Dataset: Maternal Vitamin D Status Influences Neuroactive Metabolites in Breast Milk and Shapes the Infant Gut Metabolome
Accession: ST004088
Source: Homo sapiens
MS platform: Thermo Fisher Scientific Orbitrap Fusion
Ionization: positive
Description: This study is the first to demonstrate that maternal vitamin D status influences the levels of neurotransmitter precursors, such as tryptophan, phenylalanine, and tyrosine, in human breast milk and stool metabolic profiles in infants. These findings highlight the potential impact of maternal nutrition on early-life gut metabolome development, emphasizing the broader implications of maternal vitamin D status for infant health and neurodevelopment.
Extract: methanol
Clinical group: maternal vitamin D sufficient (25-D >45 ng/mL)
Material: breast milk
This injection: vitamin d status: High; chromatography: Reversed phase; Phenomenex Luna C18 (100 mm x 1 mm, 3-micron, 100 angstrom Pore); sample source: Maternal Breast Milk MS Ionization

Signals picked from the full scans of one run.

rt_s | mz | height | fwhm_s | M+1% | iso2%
99 | 249.046 | 1.2e4 | 3 | - | -
99 | 465.040 | 2.3e4 | 4 | - | -
99 | 449.066 | 2.2e4 | 3 | - | -
100 | 411.098 | 1.1e5 | 5 | 18 | 15
100 | 427.075 | 5.5e4 | 4 | - | -
100 | 519.662 | 2.5e4 | 3 | 37 | -
100 | 512.175 | 2.1e4 | 4 | 41 | -
100 | 146.118 | 1.9e4 | 11 | - | -
100 | 527.648 | 1.4e4 | 4 | - | -
100 | 455.088 | 1.2e4 | 3 | - | -
100 | 174.545 | 1.2e4 | 5 | - | -
100 | 192.055 | 8.1e4 | 5 | - | -
100 | 273.082 | 4.6e4 | 5 | 34 | -
100 | 183.552 | 1.5e4 | 6 | - | -
101 | 106.050 | 4.4e4 | 8 | - | -
101 | 204.562 | 3.5e4 | 5 | - | -
101 | 184.049 | 2.1e4 | 6 | - | -
101 | 175.044 | 2.1e4 | 5 | - | -
101 | 445.048 | 1.4e4 | 5 | - | -
101 | 442.040 | 8.7e4 | 7 | - | -
101 | 182.034 | 6.2e4 | 6 | 14 | -
101 | 281.071 | 4.3e4 | 4 | - | -
101 | 194.558 | 4.0e4 | 5 | - | -
101 | 396.035 | 3.0e4 | 7 | 37 | -
101 | 527.137 | 2.9e4 | 7 | - | -
101 | 289.057 | 1.7e4 | 6 | - | -
101 | 494.138 | 1.6e4 | 3 | - | -
101 | 183.550 | 1.5e4 | 3 | - | -
101 | 363.090 | 1.3e4 | 7 | - | -
101 | 511.162 | 1.3e4 | 4 | - | -
102 | 200.044 | 9.8e4 | 6 | 22 | -
102 | 210.533 | 8.8e4 | 6 | 19 | -
102 | 220.539 | 6.0e4 | 6 | 22 | -
102 | 190.020 | 3.9e4 | 7 | - | -
102 | 181.070 | 3.1e4 | 3 | - | -
102 | 221.536 | 2.9e4 | 7 | - | -
102 | 200.025 | 1.8e4 | 9 | - | -
102 | 133.061 | 1.8e4 | 10 | - | -
102 | 367.082 | 1.5e4 | 7 | - | -
102 | 234.990 | 1.3e4 | 5 | - | -
102 | 198.969 | 1.2e4 | 9 | - | -
102 | 222.029 | 8.5e4 | 8 | - | -
102 | 355.107 | 7.6e4 | 5 | 31 | -
102 | 372.081 | 5.5e4 | 7 | 27 | -
102 | 583.146 | 5.1e4 | 7 | - | -
102 | 219.538 | 3.6e4 | 8 | - | -
102 | 379.063 | 3.5e4 | 6 | - | -
102 | 199.025 | 2.8e4 | 5 | - | -
102 | 444.051 | 2.1e4 | 7 | - | -
102 | 206.055 | 2.1e4 | 7 | - | -
102 | 498.192 | 2.0e4 | 4 | - | -
102 | 484.142 | 2.0e4 | 10 | - | -
102 | 258.006 | 1.8e4 | 8 | - | -
102 | 191.541 | 1.8e4 | 7 | - | -
102 | 202.547 | 1.8e4 | 4 | - | -
102 | 425.069 | 1.3e4 | 6 | - | -
102 | 506.093 | 1.2e4 | 4 | - | -
103 | 296.066 | 1.1e5 | 6 | - | -
103 | 216.063 | 8.1e4 | 12 | - | -
103 | 369.086 | 3.8e4 | 8 | 43 | -
103 | 280.092 | 3.1e4 | 6 | - | -
103 | 622.207 | 2.4e4 | 5 | - | -
103 | 638.181 | 2.3e4 | 4 | - | -
103 | 325.100 | 2.2e4 | 2 | - | -
103 | 540.143 | 1.7e4 | 7 | 69 | -
103 | 148.057 | 1.3e4 | 10 | - | -
104 | 475.176 | 4.2e4 | 10 | 23 | -
104 | 542.643 | 3.8e4 | 9 | 39 | -
104 | 198.053 | 1.3e4 | 15 | - | -
104 | 149.064 | 1.0e5 | 14 | - | -
104 | 371.328 | 7.9e4 | 10 | - | -
104 | 120.066 | 7.5e4 | 12 | - | -
104 | 102.055 | 7.1e4 | 14 | - | -
104 | 456.182 | 4.4e4 | 7 | - | -
104 | 159.076 | 3.8e4 | 11 | - | -
104 | 129.066 | 2.7e4 | 11 | - | -
104 | 160.133 | 2.2e4 | 10 | - | -
104 | 517.384 | 2.1e4 | 10 | - | -
104 | 148.073 | 2.1e4 | 8 | - | -
104 | 404.176 | 2.1e4 | 10 | - | -
104 | 134.045 | 1.6e4 | 22 | - | -
104 | 450.170 | 1.5e4 | 11 | - | -
104 | 132.054 | 1.4e4 | 11 | - | -
104 | 373.080 | 1.3e4 | 9 | - | -
105 | 468.138 | 7.3e4 | 11 | 17 | -
105 | 325.097 | 1.8e4 | 6 | - | -
105 | 176.103 | 6.2e4 | 9 | - | -
105 | 460.363 | 3.6e4 | 12 | - | -
105 | 430.155 | 2.5e4 | 19 | - | -
105 | 376.145 | 1.8e4 | 13 | - | -
105 | 367.139 | 1.3e4 | 6 | - | -
105 | 441.176 | 1.2e4 | 7 | - | -
106 | 131.053 | 1.0e5 | 12 | - | -
106 | 476.160 | 6.7e4 | 21 | 19 | -
106 | 126.022 | 4.7e4 | 13 | - | -
106 | 558.178 | 4.5e4 | 10 | 28 | -
106 | 325.100 | 3.8e4 | 3 | - | -
106 | 518.368 | 3.3e4 | 11 | - | -
106 | 184.077 | 3.2e4 | 4 | - | -
106 | 246.108 | 2.9e4 | 13 | - | -
106 | 450.127 | 2.0e4 | 7 | - | -
106 | 371.287 | 1.9e4 | 17 | - | -
106 | 325.090 | 1.9e4 | 15 | - | -
106 | 184.067 | 1.6e4 | 6 | - | -
106 | 488.160 | 1.2e4 | 7 | - | -
107 | 181.071 | 1.0e5 | 5 | - | -
107 | 526.189 | 8.9e4 | 13 | 20 | -
107 | 325.122 | 6.2e4 | 5 | - | -
107 | 343.133 | 6.0e4 | 5 | - | -
107 | 474.192 | 3.4e4 | 9 | - | -
107 | 518.219 | 2.3e4 | 10 | - | -
107 | 173.545 | 1.9e4 | 22 | - | -
107 | 387.113 | 1.8e4 | 20 | - | -
107 | 244.093 | 1.7e4 | 12 | - | -
107 | 125.000 | 1.6e4 | 16 | - | -
107 | 474.181 | 1.5e4 | 15 | - | -
107 | 343.103 | 1.4e4 | 5 | - | -
108 | 387.169 | 3.0e4 | 19 | - | -
108 | 163.056 | 2.5e4 | 7 | - | -
108 | 493.184 | 1.6e4 | 15 | - | -
108 | 647.202 | 1.3e4 | 18 | - | -
108 | 506.179 | 4.1e4 | 25 | - | -
108 | 204.087 | 2.7e4 | 8 | - | -
108 | 371.292 | 1.8e4 | 5 | - | -
109 | 649.217 | 1.0e5 | 27 | - | -
109 | 264.119 | 5.7e4 | 13 | - | -
109 | 150.065 | 1.9e4 | 13 | - | -
109 | 427.192 | 1.7e4 | 19 | - | -
109 | 586.208 | 1.4e4 | 7 | - | -
110 | 343.135 | 9.2e4 | 12 | - | -
110 | 384.150 | 8.9e4 | 17 | - | -
110 | 325.124 | 8.4e4 | 16 | - | -
110 | 163.064 | 3.2e4 | 8 | - | -
110 | 185.070 | 2.7e4 | 10 | - | -
110 | 325.154 | 1.5e4 | 11 | - | -
110 | 343.168 | 1.4e4 | 16 | - | -
110 | 133.050 | 1.3e4 | 25 | - | -
110 | 426.160 | 1.2e4 | 25 | - | -
110 | 247.092 | 1.2e4 | 12 | - | -
110 | 401.176 | 1.2e4 | 20 | - | -
110 | 241.071 | 5.2e4 | 29 | - | -
111 | 446.186 | 4.6e4 | 12 | - | -
111 | 258.101 | 3.0e4 | 5 | - | -
111 | 308.106 | 3.0e4 | 29 | - | -
111 | 416.212 | 2.9e4 | 25 | - | -
111 | 343.100 | 1.6e4 | 10 | - | -
111 | 494.153 | 1.2e4 | 12 | - | -
111 | 129.055 | 1.2e5 | 5 | - | -
111 | 371.329 | 7.7e4 | 26 | - | -
111 | 259.107 | 2.7e4 | 11 | - | -
112 | 109.029 | 7.4e4 | 28 | - | -
112 | 258.119 | 4.4e4 | 9 | - | -
112 | 184.079 | 3.5e4 | 9 | - | -
112 | 328.120 | 3.1e4 | 29 | - | -
112 | 161.045 | 2.3e4 | 17 | - | -
112 | 145.053 | 1.8e4 | 15 | - | -
113 | 487.165 | 6.7e4 | 26 | - | -
113 | 128.042 | 6.2e4 | 30 | - | -
113 | 400.145 | 1.6e4 | 16 | - | -
113 | 275.076 | 1.5e4 | 15 | - | -
113 | 325.101 | 6.5e4 | 20 | - | -
113 | 343.110 | 5.2e4 | 18 | - | -
113 | 411.161 | 2.3e4 | 26 | - | -
113 | 417.171 | 1.6e4 | 19 | - | -
114 | 113.023 | 2.0e4 | 21 | - | -
114 | 171.309 | 8.2e4 | 26 | - | -
114 | 290.095 | 3.1e4 | 27 | - | -
114 | 404.159 | 2.7e4 | 9 | - | -
114 | 305.087 | 2.0e4 | 17 | - | -
114 | 488.169 | 1.7e4 | 26 | - | -
114 | 382.134 | 1.6e4 | 14 | - | -
114 | 287.076 | 1.6e4 | 18 | - | -
114 | 428.176 | 1.3e4 | 26 | - | -
115 | 129.055 | 1.1e5 | 4 | - | -
115 | 116.071 | 9.8e4 | 14 | - | -
115 | 458.186 | 4.4e4 | 11 | 22 | -
115 | 323.097 | 3.2e4 | 18 | - | -
115 | 186.078 | 2.1e4 | 6 | - | -
115 | 171.311 | 6.1e4 | 27 | - | -
115 | 635.238 | 5.3e4 | 31 | - | -
115 | 103.039 | 5.2e4 | 26 | - | -
115 | 165.064 | 4.5e4 | 27 | - | -
115 | 272.085 | 3.2e4 | 23 | - | -
115 | 356.119 | 2.0e4 | 20 | - | -
116 | 163.064 | 3.4e4 | 3 | - | -
116 | 258.121 | 1.7e4 | 12 | - | -
116 | 362.155 | 1.4e4 | 39 | - | -
116 | 115.039 | 5.7e4 | 27 | - | -
116 | 258.101 | 2.4e4 | 4 | - | -
116 | 253.071 | 1.3e4 | 29 | - | -
117 | 374.129 | 6.3e4 | 19 | - | -
117 | 341.108 | 2.8e4 | 20 | - | -
117 | 117.055 | 2.1e4 | 33 | - | -
117 | 150.055 | 1.9e4 | 9 | - | -
117 | 390.186 | 3.1e4 | 26 | - | -
117 | 145.053 | 2.1e4 | 9 | - | -
117 | 168.066 | 2.0e4 | 14 | - | -
117 | 385.153 | 2.0e4 | 18 | - | -
118 | 358.134 | 1.8e4 | 17 | - | -
118 | 369.103 | 1.7e4 | 19 | - | -
118 | 366.139 | 3.5e4 | 21 | - | -
118 | 207.050 | 1.9e4 | 21 | - | -
119 | 343.136 | 9.1e4 | 8 | - | -
119 | 273.097 | 3.7e4 | 17 | - | -
119 | 163.064 | 3.3e4 | 13 | - | -
119 | 179.055 | 1.7e4 | 20 | - | -
120 | 204.087 | 9.0e4 | 17 | 8 | -
120 | 255.086 | 1.9e4 | 14 | - | -
120 | 325.133 | 1.7e4 | 7 | - | -
120 | 175.108 | 1.3e4 | 12 | - | -
120 | 325.129 | 3.8e4 | 3 | - | -
120 | 534.239 | 3.1e4 | 18 | - | -
120 | 310.121 | 2.9e4 | 14 | - | -
121 | 636.234 | 2.4e4 | 16 | - | -
121 | 186.076 | 2.3e4 | 13 | - | -
121 | 327.129 | 3.7e4 | 14 | - | -
121 | 472.174 | 3.6e4 | 18 | - | -
122 | 138.055 | 2.4e4 | 19 | - | -
122 | 282.120 | 2.0e4 | 9 | - | -
122 | 564.213 | 1.3e4 | 20 | - | -
122 | 129.055 | 1.2e5 | 3 | - | -
123 | 371.301 | 4.0e4 | 4 | - | -
123 | 335.064 | 4.5e4 | 12 | - | -
123 | 291.107 | 2.4e4 | 13 | - | -
123 | 217.071 | 2.0e4 | 18 | - | -
123 | 152.057 | 1.4e4 | 8 | - | -
123 | 512.197 | 4.8e4 | 24 | - | -
123 | 222.097 | 3.2e4 | 17 | - | -
124 | 431.195 | 2.1e4 | 13 | - | -
124 | 186.112 | 2.0e4 | 8 | - | -
124 | 610.225 | 1.4e4 | 14 | 59 | -
124 | 434.186 | 2.9e4 | 9 | - | -
124 | 145.054 | 1.4e4 | 11 | - | -
125 | 488.394 | 2.1e4 | 7 | - | -
125 | 325.153 | 1.5e4 | 10 | - | -
125 | 461.205 | 7.7e4 | 7 | - | -
125 | 400.181 | 1.4e4 | 13 | - | -
125 | 202.180 | 4.3e4 | 7 | - | -
125 | 130.086 | 3.4e4 | 39 | - | -
126 | 148.097 | 1.3e4 | 7 | - | -
126 | 606.260 | 1.2e4 | 5 | - | -
126 | 462.207 | 1.7e4 | 8 | - | -
127 | 218.139 | 1.9e4 | 6 | - | -
127 | 513.200 | 1.3e4 | 27 | - | -
128 | 343.135 | 7.9e4 | 9 | - | -
129 | 361.153 | 5.9e4 | 43 | - | -
129 | 416.176 | 5.7e4 | 16 | - | -
129 | 246.049 | 1.9e4 | 17 | - | -
129 | 363.100 | 1.4e4 | 19 | - | -
129 | 371.265 | 1.3e4 | 5 | - | -
129 | 140.082 | 3.1e4 | 19 | - | -
129 | 113.071 | 2.1e4 | 23 | - | -
129 | 245.049 | 1.9e4 | 29 | - | -
130 | 430.191 | 1.1e5 | 13 | - | -
130 | 533.154 | 9.8e4 | 16 | - | -
130 | 372.150 | 2.7e4 | 23 | - | -
130 | 398.165 | 1.8e4 | 14 | - | -
130 | 449.205 | 1.4e4 | 17 | - | -
130 | 525.165 | 7.4e4 | 18 | 54 | -
130 | 203.563 | 2.8e4 | 21 | - | -
130 | 355.107 | 2.0e4 | 15 | - | -
130 | 431.187 | 1.3e4 | 27 | - | -
131 | 343.140 | 2.4e4 | 14 | - | -
131 | 448.202 | 6.3e4 | 19 | - | -
131 | 237.063 | 2.4e4 | 13 | - | -
131 | 414.357 | 2.4e4 | 27 | - | -
131 | 236.043 | 1.8e4 | 15 | - | -
131 | 192.979 | 1.4e4 | 37 | - | -
131 | 192.055 | 1.2e4 | 22 | - | -
132 | 343.135 | 6.3e4 | 10 | - | -
132 | 488.082 | 2.9e4 | 16 | - | -
132 | 383.084 | 1.4e4 | 22 | - | -
132 | 325.124 | 6.6e4 | 10 | - | -
132 | 543.640 | 2.1e4 | 14 | 69 | -
132 | 540.143 | 1.8e4 | 17 | 91 | -
132 | 229.074 | 1.6e4 | 9 | - | -
132 | 402.160 | 4.8e4 | 25 | - | -
132 | 362.599 | 4.7e4 | 22 | - | -
132 | 145.097 | 1.2e4 | 29 | - | -
132 | 431.223 | 1.2e4 | 10 | - | -
133 | 371.300 | 5.0e4 | 12 | - | -
133 | 183.050 | 4.5e4 | 23 | - | -
133 | 174.045 | 1.9e4 | 24 | - | -
134 | 117.102 | 4.7e4 | 24 | - | -
134 | 221.040 | 1.4e4 | 29 | - | -
134 | 411.068 | 1.5e4 | 16 | - | -
134 | 104.071 | 1.4e4 | 36 | - | -
135 | 372.081 | 9.5e4 | 23 | - | -
135 | 211.552 | 6.2e4 | 24 | - | -
135 | 614.670 | 2.3e4 | 16 | - | -
135 | 534.157 | 1.4e4 | 22 | - | -
136 | 106.086 | 3.0e4 | 32 | - | -
136 | 372.582 | 2.9e4 | 19 | - | -
136 | 182.034 | 1.9e4 | 24 | - | -
137 | 533.656 | 3.7e4 | 19 | - | -
137 | 427.137 | 1.5e4 | 18 | - | -
137 | 219.538 | 3.4e4 | 21 | - | -
137 | 221.536 | 3.3e4 | 23 | - | -
137 | 120.102 | 2.7e4 | 34 | - | -
137 | 540.641 | 1.4e4 | 10 | - | -
138 | 369.086 | 3.9e4 | 22 | - | -
138 | 211.533 | 1.6e4 | 23 | - | -
138 | 211.035 | 1.4e4 | 24 | - | -
138 | 198.969 | 1.2e4 | 29 | - | -
138 | 373.080 | 1.8e4 | 29 | - | -
138 | 414.045 | 1.4e4 | 27 | - | -
138 | 396.035 | 8.1e4 | 27 | - | -
138 | 606.183 | 1.6e4 | 14 | - | -
138 | 371.265 | 1.5e4 | 14 | - | -
138 | 150.058 | 1.4e4 | 27 | - | -
138 | 444.368 | 1.4e4 | 36 | - | -
139 | 527.137 | 2.3e4 | 21 | - | -
139 | 367.082 | 1.9e4 | 30 | - | -
139 | 209.031 | 1.8e4 | 21 | - | -
140 | 200.044 | 3.6e4 | 29 | - | -
140 | 191.039 | 6.4e4 | 29 | - | -
140 | 181.071 | 6.1e4 | 3 | - | -
140 | 303.217 | 2.6e4 | 29 | - | -
140 | 369.585 | 2.5e4 | 22 | - | -
140 | 435.125 | 1.7e4 | 18 | - | -
140 | 343.107 | 1.5e4 | 8 | - | -
140 | 212.054 | 1.4e4 | 20 | - | -
140 | 325.096 | 1.2e4 | 5 | - | -
140 | 234.990 | 1.2e4 | 37 | - | -
141 | 210.533 | 8.6e4 | 31 | - | -
141 | 443.112 | 5.0e4 | 25 | 46 | -
141 | 190.020 | 4.6e4 | 28 | - | -
141 | 506.207 | 4.4e4 | 40 | 22 | -
141 | 614.169 | 4.2e4 | 22 | - | -
141 | 199.025 | 3.5e4 | 30 | - | -
141 | 409.271 | 2.4e4 | 29 | - | -
141 | 272.054 | 2.0e4 | 14 | - | -
141 | 371.336 | 1.7e4 | 3 | - | -
141 | 437.061 | 1.5e4 | 24 | - | -
141 | 201.023 | 1.7e4 | 20 | - | -
141 | 127.979 | 1.5e4 | 22 | - | -
141 | 511.163 | 1.2e4 | 21 | - | -
141 | 220.539 | 7.6e4 | 30 | - | -
141 | 321.228 | 3.0e4 | 32 | - | -
141 | 191.020 | 1.6e4 | 24 | - | -
142 | 615.170 | 2.6e4 | 19 | - | -
142 | 139.988 | 2.2e4 | 29 | - | -
142 | 240.010 | 1.9e4 | 13 | - | -
142 | 343.110 | 1.9e4 | 11 | - | -
142 | 372.304 | 1.8e4 | 13 | - | -
142 | 325.101 | 1.7e4 | 11 | - | -
142 | 163.977 | 2.5e4 | 25 | - | -
142 | 490.184 | 2.4e4 | 10 | - | -
142 | 264.068 | 1.2e4 | 17 | - | -
143 | 181.071 | 5.2e4 | 19 | - | -
143 | 128.951 | 3.9e4 | 28 | - | -
144 | 114.972 | 1.9e4 | 27 | - | -
144 | 444.112 | 2.7e4 | 16 | - | -
145 | 200.025 | 3.4e4 | 29 | - | -
145 | 443.048 | 1.0e5 | 33 | 16 | -
145 | 446.383 | 1.7e4 | 32 | - | -
146 | 146.961 | 1.4e4 | 24 | - | -
147 | 258.006 | 1.8e4 | 30 | - | -
147 | 132.958 | 1.8e4 | 22 | - | -
147 | 397.042 | 1.4e4 | 24 | - | -
149 | 371.293 | 1.9e4 | 13 | - | -
149 | 260.053 | 1.8e4 | 7 | - | -
152 | 324.059 | 6.7e4 | 46 | - | -
153 | 371.300 | 7.3e4 | 18 | 25 | -
153 | 274.092 | 6.6e4 | 11 | 13 | -
153 | 325.101 | 1.9e4 | 4 | - | -
153 | 343.111 | 1.9e4 | 4 | - | -
153 | 177.956 | 1.6e4 | 20 | - | -
153 | 371.264 | 1.6e4 | 17 | - | -
153 | 149.961 | 2.0e4 | 21 | - | -
154 | 169.052 | 1.2e4 | 13 | - | -
154 | 344.085 | 3.4e4 | 12 | - | -
155 | 371.288 | 1.4e4 | 8 | - | -
155 | 134.081 | 1.2e4 | 45 | - | -
157 | 261.037 | 2.2e4 | 10 | - | -
157 | 243.026 | 2.1e4 | 8 | - | -
157 | 603.152 | 3.5e4 | 9 | - | -
157 | 335.074 | 2.8e4 | 8 | - | -
158 | 441.100 | 4.2e4 | 20 | - | -
158 | 423.089 | 5.2e4 | 11 | - | -
158 | 137.060 | 1.5e4 | 379 | - | -
159 | 405.079 | 1.6e4 | 10 | - | -
159 | 371.348 | 1.4e4 | 8 | - | -
159 | 427.075 | 1.3e4 | 15 | - | -
160 | 186.076 | 3.7e4 | 12 | - | -
161 | 433.019 | 7.8e4 | 12 | 15 | 37
161 | 371.299 | 5.7e4 | 3 | - | -
161 | 149.940 | 1.7e4 | 9 | - | -
161 | 644.178 | 5.4e4 | 14 | - | -
161 | 371.353 | 1.4e4 | 8 | - | -
162 | 204.087 | 1.1e5 | 11 | 9 | -
162 | 515.136 | 2.5e4 | 15 | - | -
162 | 432.011 | 2.5e4 | 9 | - | -
162 | 131.930 | 1.6e4 | 9 | - | -
162 | 437.015 | 1.4e4 | 11 | - | -
162 | 168.066 | 1.4e4 | 24 | - | -
162 | 173.021 | 1.4e4 | 12 | - | -
162 | 138.055 | 2.7e4 | 15 | - | -
163 | 645.182 | 1.4e4 | 12 | - | -
163 | 546.202 | 1.3e4 | 12 | - | -
